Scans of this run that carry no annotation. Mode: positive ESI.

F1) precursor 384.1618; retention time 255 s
# mass, INTENSITY
382.2081, 66
365.1767, 39
295.1627, 36
280.1500, 40
258.1186, 40
252.1539, 100
238.1347, 50
236.1155, 37
234.1080, 34
217.1196, 45
217.0977, 41
214.1053, 35
202.1207, 36
170.0981, 54
158.0950, 37
145.0782, 36
121.0685, 39
95.0636, 43

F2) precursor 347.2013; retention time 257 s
# mass, INTENSITY
345.1927, 26
329.1550, 18
301.1637, 17
283.1451, 15
243.1178, 17
233.1355, 17
231.1170, 16
217.0948, 16
216.0864, 18
215.0824, 100
183.0912, 39
179.0836, 16
175.1247, 18
163.0904, 15
161.0699, 16
137.0706, 19
135.0934, 19
105.0716, 37

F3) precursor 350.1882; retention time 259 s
# mass, INTENSITY
350.1875, 39
292.1414, 12
291.1390, 100
290.1545, 35
263.1464, 6
245.1324, 12
230.0955, 7
205.1010, 20
202.1032, 6
188.0735, 8
187.0903, 6
184.1015, 8
177.1052, 5
163.0531, 15
160.0791, 30
132.0825, 24
108.0459, 6
98.0628, 10

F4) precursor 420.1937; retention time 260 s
# mass, INTENSITY
418.2316, 76
418.2051, 89
403.1852, 84
402.1762, 65
233.0941, 69
231.1136, 65
217.0972, 73
209.0958, 78
199.0863, 68
191.0833, 71
166.0879, 72
145.0496, 94
127.0414, 61
115.0422, 85
111.0456, 63
109.0328, 79
97.0300, 61
91.0574, 100

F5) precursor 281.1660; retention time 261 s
# mass, INTENSITY
281.1661, 8
263.1830, 4
223.1203, 17
222.1171, 100
221.1323, 12
205.1028, 4
187.0922, 4
186.0943, 4
181.1078, 8
180.1048, 52
163.0965, 10
162.0939, 59
144.0822, 6
136.0767, 6
134.0989, 4
121.0685, 4
94.0679, 8
87.0461, 4

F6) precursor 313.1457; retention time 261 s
# mass, INTENSITY
278.1075, 23
260.0969, 37
250.1108, 35
237.0983, 9
236.0955, 100
235.1127, 15
223.1096, 15
220.1006, 11
210.1146, 24
209.1046, 10
208.1005, 92
189.1061, 7
180.1046, 24
164.1093, 34
160.0421, 11
150.0580, 10
132.0445, 10
108.0472, 9

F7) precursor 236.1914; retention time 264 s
# mass, INTENSITY
217.1216, 10
216.1166, 29
188.1207, 5
178.1443, 11
177.1418, 100
162.1147, 5
162.0952, 6
160.0884, 11
153.1036, 4
151.1224, 4
148.0883, 12
147.0887, 6
146.0758, 8
136.1017, 14
135.0935, 22
133.0743, 6
131.0632, 5
121.0780, 9

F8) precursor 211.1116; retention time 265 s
# mass, INTENSITY
193.1375, 26
175.1279, 36
161.1100, 34
160.1031, 63
159.0940, 30
150.1166, 24
150.0578, 44
149.1110, 33
145.0801, 19
140.0357, 28
137.1091, 100
136.1017, 62
135.0923, 32
122.0867, 27
122.0252, 27
121.0784, 33
112.0420, 21
110.0956, 18

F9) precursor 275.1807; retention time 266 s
# mass, INTENSITY
275.1809, 15
259.1501, 8
256.1181, 10
255.1174, 31
210.1144, 29
209.1114, 100
186.0928, 15
184.0784, 13
182.0997, 16
163.1277, 16
147.0470, 11
123.0464, 38
119.0518, 18
118.0551, 17
107.0513, 13
105.0707, 18
103.0571, 10
91.0572, 12

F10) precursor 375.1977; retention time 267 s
# mass, INTENSITY
375.1996, 100
373.2297, 23
373.1830, 36
316.1584, 25
315.1823, 36
298.1497, 24
287.1078, 27
268.1329, 24
256.1341, 35
252.1362, 26
236.1457, 24
224.1450, 24
209.0957, 31
194.1241, 22
186.0943, 28
170.1015, 21
168.0816, 21
156.0826, 26

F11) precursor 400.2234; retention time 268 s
# mass, INTENSITY
398.2049, 100
398.1730, 98
310.1609, 63
282.1310, 59
271.1358, 54
266.1111, 64
260.1412, 64
244.1382, 61
235.1129, 55
232.1051, 56
228.1083, 59
227.1409, 54
212.0896, 62
206.1202, 59
187.0892, 67
177.1103, 64
173.0727, 55
127.0419, 91

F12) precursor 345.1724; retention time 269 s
# mass, INTENSITY
343.2197, 30
343.1770, 46
326.1594, 26
309.1466, 26
289.1635, 29
263.1422, 26
240.1051, 26
239.1091, 100
219.1138, 27
215.1205, 23
212.0951, 26
200.0774, 30
193.1007, 32
190.1092, 25
175.0912, 23
163.1250, 24
138.0941, 37
105.0713, 22

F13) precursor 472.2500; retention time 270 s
# mass, INTENSITY
470.2332, 57
469.2456, 31
456.2173, 32
456.1855, 36
455.2325, 43
454.2009, 37
413.1854, 31
387.2136, 31
313.1278, 34
310.2149, 30
293.1859, 41
245.1302, 34
222.1179, 100
192.1033, 44
176.0796, 32
173.1133, 35
163.0391, 42
111.0469, 31

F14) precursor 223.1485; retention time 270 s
# mass, INTENSITY
223.1483, 100
182.0879, 20
178.1452, 13
177.1419, 83
175.1261, 9
167.0830, 7
149.1106, 32
148.1013, 21
147.0943, 24
147.0612, 7
125.0493, 44
122.0856, 8
121.0776, 19
120.0708, 18
109.0780, 49
108.0707, 25
93.0598, 36
92.0520, 7

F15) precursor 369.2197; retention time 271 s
# mass, INTENSITY
369.2146, 100
367.1938, 51
310.1657, 46
309.1968, 70
266.1789, 60
251.1500, 40
250.1498, 92
232.1365, 50
222.1528, 65
206.1583, 53
204.1404, 32
188.1327, 31
180.1107, 33
161.0747, 34
148.0797, 35
135.0939, 31
127.0417, 40
121.0663, 64

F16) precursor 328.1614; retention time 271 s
# mass, INTENSITY
326.1584, 12
240.1112, 11
221.1126, 13
209.1095, 13
202.1258, 62
201.1173, 11
200.1197, 14
197.0721, 13
185.1008, 13
177.0577, 100
176.1311, 11
174.0951, 17
157.0708, 16
149.0639, 14
145.0313, 44
127.0421, 29
124.0775, 11
108.0579, 12

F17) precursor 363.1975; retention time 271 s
# mass, INTENSITY
363.1993, 100
361.1862, 40
345.1850, 18
285.1638, 18
257.1377, 16
230.1247, 22
227.0900, 17
215.1437, 25
192.1614, 16
190.0853, 18
174.1257, 18
173.0747, 24
168.0855, 24
161.1089, 20
145.0781, 16
138.0585, 25
134.0603, 19
103.0559, 28

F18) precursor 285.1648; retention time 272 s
# mass, INTENSITY
285.1610, 17
283.1834, 9
283.1617, 12
241.1391, 9
226.1301, 9
199.0920, 12
182.0869, 9
175.1238, 11
173.1078, 10
161.1082, 10
155.0606, 16
149.1099, 15
148.0663, 9
145.0814, 11
135.0949, 14
123.0692, 10
106.0739, 10
105.0718, 100

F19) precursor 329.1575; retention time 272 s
# mass, INTENSITY
329.1621, 84
327.1776, 63
271.1594, 41
255.1264, 40
244.1035, 42
226.0925, 100
215.1193, 43
202.1236, 54
199.1227, 43
198.0947, 61
195.1170, 40
189.1062, 44
177.0591, 56
147.0916, 59
145.0300, 61
127.0397, 51
121.0678, 54
105.0713, 61

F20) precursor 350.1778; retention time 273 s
# mass, INTENSITY
350.1794, 58
348.2062, 65
332.1640, 38
293.1551, 39
290.1549, 76
289.1622, 100
272.1420, 38
260.1433, 57
249.1282, 41
221.1305, 47
216.1575, 46
203.1200, 43
195.1192, 43
186.0883, 38
175.1252, 51
149.0739, 53
144.0898, 40
133.0787, 47

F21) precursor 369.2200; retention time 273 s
# mass, INTENSITY
369.2159, 65
367.2306, 20
367.1775, 21
352.1833, 20
310.1722, 47
309.1953, 48
266.1802, 52
251.1532, 22
250.1490, 100
232.1370, 38
222.1524, 48
208.1349, 22
206.1575, 29
193.1010, 22
192.1050, 22
166.0892, 30
164.0750, 31
105.0727, 23

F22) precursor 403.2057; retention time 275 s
# mass, INTENSITY
403.2046, 15
343.1819, 15
300.1949, 25
299.1926, 100
282.1652, 38
264.1516, 30
257.1759, 22
241.1458, 17
240.1435, 81
237.1429, 14
223.1318, 16
222.1316, 40
212.1466, 37
210.1314, 39
198.1313, 41
197.1221, 16
186.0943, 19
114.1046, 49

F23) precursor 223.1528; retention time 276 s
# mass, INTENSITY
178.1422, 17
177.1413, 100
175.1244, 12
164.1093, 16
163.1222, 22
146.0863, 13
136.1148, 25
135.0942, 56
134.1063, 10
133.0795, 19
125.0482, 15
122.0618, 18
121.0772, 25
120.0733, 13
109.0775, 39
108.0710, 37
94.0680, 34
93.0587, 14

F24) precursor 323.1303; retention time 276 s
# mass, INTENSITY
321.2180, 32
221.1304, 29
219.1164, 26
205.1437, 29
205.0659, 25
201.1063, 43
194.1232, 25
194.0848, 27
193.1365, 25
193.1027, 32
176.0865, 39
163.1177, 26
161.1142, 38
160.0821, 34
142.0527, 57
130.0696, 42
118.0690, 28
114.0578, 100

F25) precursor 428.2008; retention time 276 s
# mass, INTENSITY
428.2031, 100
426.2124, 69
411.2169, 27
411.1721, 30
369.1540, 36
301.1259, 25
269.1324, 28
268.1568, 26
243.1155, 31
216.1092, 25
207.1136, 32
205.1008, 38
204.1040, 30
202.0828, 29
189.1054, 30
181.0941, 28
150.0910, 25
121.0735, 35

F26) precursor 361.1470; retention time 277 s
# mass, INTENSITY
359.2089, 57
301.1236, 39
285.1683, 39
284.0971, 66
266.0889, 65
242.0864, 66
227.1244, 42
212.0763, 53
210.0977, 66
201.1081, 40
198.0961, 55
196.0793, 68
194.1006, 56
186.0963, 71
182.1006, 71
168.0836, 100
156.0831, 58
149.1108, 74

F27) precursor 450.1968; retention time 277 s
# mass, INTENSITY
448.2457, 25
397.1461, 29
370.1505, 25
369.1508, 30
355.1359, 75
331.1357, 19
327.1413, 45
325.1582, 27
313.1224, 23
305.1526, 17
299.1434, 17
287.1437, 17
260.0977, 32
202.0918, 21
160.0793, 29
148.1152, 100
134.0994, 53
111.0460, 17

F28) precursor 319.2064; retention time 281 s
# mass, INTENSITY
319.2079, 100
301.1966, 41
259.1131, 34
247.1110, 34
245.1334, 63
230.0793, 33
227.1259, 45
218.1216, 36
204.1172, 35
189.1060, 45
188.0775, 41
187.0931, 57
175.0896, 34
161.1103, 33
151.0913, 32
133.0790, 32
121.0790, 34
107.0641, 35

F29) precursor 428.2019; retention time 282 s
# mass, INTENSITY
426.2087, 73
412.1912, 71
410.1927, 75
341.1561, 76
320.1431, 69
315.1767, 69
312.1472, 67
304.1669, 83
301.1529, 67
271.1127, 89
263.1057, 93
222.1155, 70
217.1020, 85
216.1048, 75
198.0942, 95
192.1023, 100
179.1212, 98
122.0660, 68

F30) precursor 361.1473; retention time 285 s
# mass, INTENSITY
343.1707, 55
242.0891, 61
238.0876, 61
213.1076, 80
210.0950, 51
203.1212, 84
198.0943, 74
194.1022, 71
193.1037, 52
186.1000, 56
182.0988, 65
180.0854, 56
175.1248, 54
175.0918, 62
168.0832, 100
156.0829, 62
149.1120, 58
145.0804, 51

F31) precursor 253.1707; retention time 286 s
# mass, INTENSITY
251.1789, 4
237.1673, 4
195.1257, 13
194.1218, 100
166.1246, 8
165.1411, 5
161.1093, 4
152.0724, 7
150.1269, 5
148.1147, 27
147.0938, 5
136.0970, 4
130.0667, 4
123.0929, 9
122.0856, 5
103.0585, 4
94.0674, 24
93.0605, 8

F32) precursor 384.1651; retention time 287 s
# mass, INTENSITY
384.1596, 62
382.1873, 100
323.1682, 62
298.1302, 48
297.1306, 45
295.1285, 48
294.1226, 45
279.1140, 51
263.1419, 62
220.1032, 64
219.1107, 46
208.1026, 48
188.1230, 46
188.0731, 45
175.1219, 54
146.0623, 72
145.0796, 64
127.0404, 51

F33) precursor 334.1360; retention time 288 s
# mass, INTENSITY
332.2095, 65
274.1119, 52
245.1014, 54
244.1026, 100
226.0870, 54
217.1382, 51
198.0924, 59
194.0989, 54
182.0999, 61
181.0894, 61
180.0833, 55
170.0978, 59
163.0441, 58
159.0956, 47
155.0837, 49
144.0830, 47
133.0757, 48
121.0662, 54

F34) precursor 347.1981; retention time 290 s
# mass, INTENSITY
347.1981, 100
345.1940, 40
313.1237, 37
301.1625, 35
287.1424, 30
285.1317, 50
229.1171, 31
201.1075, 31
193.0658, 33
192.1007, 40
187.0905, 44
176.1282, 31
172.0903, 33
159.0968, 38
148.1136, 31
123.0452, 43
111.0491, 33
94.0672, 35

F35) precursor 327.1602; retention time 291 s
# mass, INTENSITY
292.1225, 34
275.1135, 9
274.1116, 37
264.1262, 32
251.1142, 13
250.1119, 100
249.1275, 24
224.1314, 30
223.1185, 14
222.1160, 83
203.1193, 9
194.1201, 18
178.1253, 36
166.0527, 26
160.0413, 11
138.0570, 9
136.0412, 16
122.0615, 14

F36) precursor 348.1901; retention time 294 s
# mass, INTENSITY
294.1904, 4
293.1883, 18
223.1186, 9
222.1151, 74
221.1306, 3
165.0571, 12
147.0957, 2
137.0608, 6
129.1398, 3
124.0480, 8
123.0454, 100
112.1137, 8
100.0769, 3
91.0544, 2

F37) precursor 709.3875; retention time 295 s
# mass, INTENSITY
709.3870, 100
707.3068, 8
706.2990, 7
692.3222, 5
675.2563, 6
543.2427, 6
526.2761, 5
489.2852, 7
488.2766, 12
457.2379, 5
375.1847, 6
322.1765, 6
293.1895, 11
236.1263, 6
222.1139, 66
196.0723, 5
166.0927, 6
111.0468, 8

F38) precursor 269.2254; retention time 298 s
# mass, INTENSITY
269.2254, 100
267.1731, 21
251.2147, 46
242.0818, 31
227.1284, 17
192.0684, 24
184.1147, 23
182.1442, 22
181.1342, 55
175.1292, 21
163.1229, 49
159.0925, 20
149.1057, 44
147.0934, 18
137.1086, 19
122.0679, 19
105.0718, 20
94.0668, 19

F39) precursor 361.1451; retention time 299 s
# mass, INTENSITY
326.1070, 36
308.0962, 46
298.1119, 24
285.0991, 12
284.0963, 95
283.1123, 22
258.1165, 37
257.1036, 13
256.1010, 100
238.0912, 8
237.1078, 8
228.1048, 21
212.1101, 48
184.1151, 11
182.0994, 15
131.0510, 18
107.0513, 12
103.0565, 16

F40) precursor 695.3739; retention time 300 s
# mass, INTENSITY
695.3753, 100
693.3550, 54
692.3420, 5
675.3474, 5
532.3287, 6
531.3282, 9
513.3074, 5
474.2681, 5
294.1931, 8
293.1891, 49
236.1278, 5
223.1187, 14
222.1157, 70
220.0992, 7
202.0894, 5
165.0575, 6
137.0749, 5
123.0441, 6

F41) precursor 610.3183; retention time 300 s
# mass, INTENSITY
610.3174, 86
608.3055, 39
593.3106, 11
592.2693, 16
591.2288, 14
474.2642, 17
359.1813, 11
358.1694, 33
356.1562, 16
330.1261, 11
283.1479, 12
268.1476, 13
236.1338, 12
223.1216, 14
222.1153, 100
192.0704, 11
137.0603, 17
124.0765, 14

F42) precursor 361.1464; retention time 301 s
# mass, INTENSITY
326.1065, 28
308.0960, 43
298.1098, 25
285.1014, 17
284.0967, 86
283.1124, 21
272.0959, 18
258.1168, 34
257.1041, 15
256.1014, 100
238.0925, 15
228.1052, 20
212.1101, 40
194.1001, 16
182.0991, 25
131.0511, 23
107.0519, 22
103.0564, 26

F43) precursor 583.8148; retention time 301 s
# mass, INTENSITY
583.8143, 51
582.2606, 17
581.2883, 10
581.2752, 10
575.3085, 9
566.2144, 8
493.2875, 9
383.2227, 9
382.7213, 9
334.1456, 8
293.1929, 11
269.1522, 9
248.1007, 12
236.1330, 10
223.1199, 10
222.1164, 100
165.0592, 12
114.1057, 8

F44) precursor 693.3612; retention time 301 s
# mass, INTENSITY
693.3601, 100
691.3314, 17
691.2901, 14
690.2905, 11
531.3273, 18
529.3130, 10
457.2426, 10
309.1433, 9
294.1920, 13
293.1920, 50
291.1761, 9
289.1266, 9
223.1180, 16
222.1165, 98
220.1016, 16
219.1177, 9
218.0880, 9
163.0408, 12

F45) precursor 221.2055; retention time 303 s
# mass, INTENSITY
221.2051, 20
198.1130, 12
193.1502, 12
182.0978, 12
178.1192, 12
176.1268, 16
176.1095, 14
166.1431, 17
165.1413, 88
159.0960, 12
150.1172, 30
148.1149, 15
135.0931, 23
131.0485, 14
123.0937, 100
122.0858, 34
95.0668, 15
94.0661, 18

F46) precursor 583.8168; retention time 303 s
# mass, INTENSITY
583.8159, 45
582.3029, 23
582.2727, 22
581.2690, 38
566.2217, 15
455.1940, 13
385.1593, 13
327.1476, 13
326.1362, 15
308.1418, 14
293.1919, 20
284.1454, 15
260.1024, 14
223.1183, 23
222.1163, 100
189.1072, 17
142.0577, 13
123.0458, 15

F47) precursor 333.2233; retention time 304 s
# mass, INTENSITY
333.2254, 100
331.2051, 42
316.1750, 27
271.1469, 26
270.1584, 27
246.1332, 27
245.1329, 45
232.0995, 29
227.1261, 29
222.1144, 44
214.0831, 29
211.1281, 31
196.0851, 26
177.0592, 42
170.1028, 31
159.0946, 28
149.0663, 26
133.0769, 30

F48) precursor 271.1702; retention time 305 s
# mass, INTENSITY
243.1157, 27
228.0943, 21
226.1262, 21
213.1044, 27
207.0961, 21
200.1463, 32
200.1102, 23
194.0976, 23
188.0732, 23
186.0936, 100
180.1062, 31
171.0996, 24
170.0831, 24
169.0802, 32
145.0752, 27
144.0820, 33
134.0954, 40
110.0618, 29

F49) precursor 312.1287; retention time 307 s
# mass, INTENSITY
295.1475, 5
293.1326, 4
253.1244, 7
199.0828, 5
189.1133, 4
179.0614, 4
178.0614, 6
177.0579, 86
161.1139, 4
149.0614, 15
146.0349, 8
145.0302, 100
139.0529, 5
134.0388, 4
130.0723, 4
117.0362, 27
106.0749, 4
106.0427, 4

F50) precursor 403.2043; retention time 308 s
# mass, INTENSITY
401.2214, 63
328.1413, 26
324.1104, 31
309.1237, 26
298.1288, 41
293.1804, 25
279.1632, 27
242.1260, 35
217.1036, 28
191.1219, 25
189.0779, 78
188.0724, 100
182.0952, 28
147.0677, 35
146.0619, 74
145.0835, 25
144.0871, 41
130.0658, 59

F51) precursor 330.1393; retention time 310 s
# mass, INTENSITY
273.1613, 12
270.1187, 11
247.1238, 14
243.1619, 10
220.1342, 10
216.1143, 11
215.1214, 11
204.1284, 10
203.1258, 11
202.0891, 12
183.0909, 10
177.0567, 100
149.0602, 19
145.0312, 70
118.0397, 9
117.0361, 23
111.0459, 10
103.0536, 10

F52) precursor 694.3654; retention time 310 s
# mass, INTENSITY
694.3660, 100
692.2994, 8
691.3326, 6
675.2916, 5
622.0317, 4
612.8462, 4
606.3299, 4
494.7841, 4
493.7789, 6
493.2689, 13
484.7577, 4
458.2391, 7
293.1883, 29
224.1190, 5
223.1178, 9
222.1149, 71
193.0995, 4
165.0574, 4

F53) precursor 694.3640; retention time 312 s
# mass, INTENSITY
694.3647, 97
692.8441, 6
692.3079, 10
685.8641, 7
612.8443, 7
603.3355, 7
575.2911, 9
493.7726, 9
493.2725, 10
458.2360, 6
457.7339, 9
294.1911, 10
293.1881, 36
292.1824, 6
223.1188, 17
222.1149, 100
221.1294, 6
123.0448, 5

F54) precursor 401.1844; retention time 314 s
# mass, INTENSITY
401.1821, 55
399.1966, 31
317.1598, 31
300.1374, 58
283.1066, 45
273.1708, 59
258.1165, 31
257.1331, 70
256.1465, 70
246.1097, 32
239.1148, 33
231.1521, 34
214.1242, 100
212.1065, 45
160.0777, 34
133.0749, 31
131.0532, 55
112.0872, 32

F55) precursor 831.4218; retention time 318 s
# mass, INTENSITY
831.4197, 100
829.4023, 5
696.3713, 2
695.3649, 6
667.3777, 4
532.3323, 2
531.3259, 2
474.2623, 2
430.2486, 2
429.2373, 3
359.1706, 3
358.1653, 9
293.1873, 10
261.1211, 2
225.1281, 2
223.1177, 4
222.1125, 19
177.0522, 2

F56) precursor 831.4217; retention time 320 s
# mass, INTENSITY
831.4194, 100
829.3968, 10
810.7108, 4
695.3726, 7
689.2567, 5
468.1976, 4
457.2317, 6
430.2385, 4
428.2215, 6
358.1690, 5
324.1480, 4
294.1904, 6
293.1873, 13
253.1150, 4
222.1140, 22
201.1013, 4
152.0699, 4
126.0552, 4

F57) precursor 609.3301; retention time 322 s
# mass, INTENSITY
609.3289, 100
607.3160, 18
607.2730, 22
532.2513, 17
482.2085, 18
446.1684, 17
366.1553, 18
358.1290, 17
356.2013, 18
322.1352, 17
293.1849, 27
271.1453, 18
263.1174, 19
223.1128, 25
222.1139, 90
221.1293, 16
127.0409, 18
111.0456, 26

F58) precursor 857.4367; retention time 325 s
# mass, INTENSITY
857.4300, 15
855.4144, 16
855.3355, 12
854.9489, 12
849.8530, 10
706.7936, 10
696.3691, 35
695.3679, 100
645.2589, 11
638.2063, 10
576.7499, 11
293.1860, 12
279.1268, 10
278.1347, 11
222.1109, 19
170.0314, 12
111.0529, 10
98.0612, 10

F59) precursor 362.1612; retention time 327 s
# mass, INTENSITY
302.1422, 58
301.1557, 28
300.1707, 27
298.1387, 58
284.1277, 67
272.1310, 100
261.1360, 27
260.1295, 49
256.1337, 41
213.1102, 28
201.0807, 30
200.0701, 44
184.0755, 32
183.0704, 34
173.0829, 64
172.0750, 88
171.0701, 91
160.0871, 26

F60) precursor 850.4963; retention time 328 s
# mass, INTENSITY
850.4944, 100
848.4888, 1
848.3549, 2
847.4423, 1
846.3981, 1
681.2391, 1
652.2771, 1
624.2960, 1
407.1628, 1
373.1725, 1
299.1700, 1
222.0749, 1
196.0987, 2
191.1168, 1
187.0838, 1
173.1096, 1
137.0774, 1
111.0414, 2

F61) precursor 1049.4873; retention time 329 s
# mass, INTENSITY
1049.4852, 100
1047.4402, 6
1021.5021, 6
991.3928, 6
883.4745, 6
738.4250, 6
592.3478, 9
591.3510, 10
430.3058, 9
429.3002, 12
366.6523, 6
361.1676, 6
245.1277, 6
207.1078, 8
205.0940, 6
147.0673, 8
129.0539, 8
111.0430, 6

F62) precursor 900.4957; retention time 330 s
# mass, INTENSITY
900.4991, 100
898.5046, 14
897.3720, 12
884.4632, 11
765.4620, 13
739.3099, 15
563.2285, 11
538.2292, 12
521.2343, 12
461.2145, 12
430.3080, 12
411.1524, 12
305.1005, 13
178.0642, 12
160.0875, 13
146.0952, 16
138.0632, 12
111.0497, 13

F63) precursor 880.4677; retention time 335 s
# mass, INTENSITY
880.4684, 100
878.4559, 6
877.8789, 2
877.4890, 5
876.4690, 2
876.4257, 2
832.7606, 2
725.2141, 2
615.2290, 2
606.4699, 2
435.1613, 2
395.1693, 2
377.1735, 2
280.1540, 2
265.1319, 2
215.0903, 2
159.0915, 3
120.0855, 2

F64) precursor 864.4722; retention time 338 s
# mass, INTENSITY
864.4741, 100
862.5514, 1
862.4709, 2
862.3680, 1
861.4821, 2
860.4218, 1
845.2978, 1
830.3539, 1
793.3141, 1
786.2697, 1
761.3105, 1
720.7704, 1
450.1739, 1
192.1899, 1
175.1190, 1
147.0876, 1
110.0721, 1
83.0611, 1

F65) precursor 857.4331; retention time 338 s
# mass, INTENSITY
857.4340, 100
855.3341, 4
854.3964, 4
811.3193, 4
804.5374, 4
695.3605, 5
532.3235, 5
458.1996, 4
455.2508, 4
384.1806, 6
294.2013, 4
293.1821, 14
249.0952, 4
223.1142, 7
222.1116, 24
214.1138, 4
120.0776, 5
111.0418, 6

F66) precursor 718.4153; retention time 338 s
# mass, INTENSITY
718.4165, 100
716.3119, 16
715.3690, 12
697.8049, 10
603.2614, 11
552.2335, 10
543.2551, 10
531.1918, 10
514.2074, 10
507.2109, 11
474.2171, 10
390.1351, 10
334.1272, 10
283.1264, 10
244.0916, 10
211.0803, 11
178.0465, 11
172.0827, 15

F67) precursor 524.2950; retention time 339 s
# mass, INTENSITY
522.2916, 10
521.2746, 7
491.2309, 8
400.3453, 10
399.3446, 22
398.3408, 100
355.1801, 7
353.1519, 7
334.1626, 7
328.1770, 7
282.1211, 8
254.1147, 8
242.1162, 8
224.0992, 7
145.0496, 17
129.0551, 9
127.0392, 13
87.0809, 7

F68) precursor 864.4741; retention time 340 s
# mass, INTENSITY
864.4716, 100
862.4608, 44
862.4082, 24
862.3652, 39
860.4071, 28
858.3409, 20
827.3387, 20
696.3613, 33
679.3581, 19
678.3627, 34
635.2787, 25
370.1750, 26
364.1204, 20
312.1138, 25
224.0989, 22
222.1128, 18
159.0900, 22
127.0412, 22

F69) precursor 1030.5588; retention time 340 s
# mass, INTENSITY
1030.5593, 100
1028.5723, 10
1028.4578, 11
1027.5753, 10
1026.5934, 12
1014.8551, 9
992.0046, 11
791.2962, 9
730.6693, 9
485.2207, 12
408.1217, 9
399.2190, 10
384.2379, 9
344.1158, 9
319.1362, 10
195.1069, 10
121.0776, 10
110.0721, 10

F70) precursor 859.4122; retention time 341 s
# mass, INTENSITY
859.4119, 100
857.4313, 45
844.3391, 10
696.3727, 19
695.3662, 45
679.3583, 12
678.3510, 38
677.3550, 61
514.2888, 15
455.2609, 12
454.7631, 10
435.1579, 10
294.1900, 9
293.1856, 20
223.1214, 9
222.1122, 43
159.0874, 9
158.0785, 14

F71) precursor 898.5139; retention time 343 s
# mass, INTENSITY
898.5131, 100
896.3627, 5
878.3270, 5
751.7642, 6
747.3289, 5
734.0753, 4
718.6422, 5
620.8962, 4
600.2013, 4
485.1935, 6
443.1731, 5
405.1843, 5
361.1291, 4
294.1284, 4
289.1506, 5
178.0727, 4
109.1042, 4
105.0694, 5

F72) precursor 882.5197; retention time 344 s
# mass, INTENSITY
882.5201, 100
880.4855, 2
880.3776, 3
879.3918, 3
546.2763, 2
515.6512, 2
462.5512, 2
328.1500, 2
253.1952, 2
249.0988, 2
226.1225, 2
216.1104, 3
167.1420, 2
159.0943, 3
132.0880, 3
123.1010, 2
121.0863, 2
112.0880, 2

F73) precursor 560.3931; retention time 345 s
# mass, INTENSITY
560.3901, 30
558.5293, 3
558.3787, 100
557.2726, 2
541.3003, 2
442.1606, 3
398.3386, 3
295.1063, 2

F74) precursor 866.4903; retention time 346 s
# mass, INTENSITY
866.4896, 100

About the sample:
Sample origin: Solanum tuberosum
MS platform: maXis Impact
Sample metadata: treatment: Chips; strain: Russet Burbank; material: potato tuber; flesh color: White; method: C18 reversed-phase, positive polarity, maXis Impact
Data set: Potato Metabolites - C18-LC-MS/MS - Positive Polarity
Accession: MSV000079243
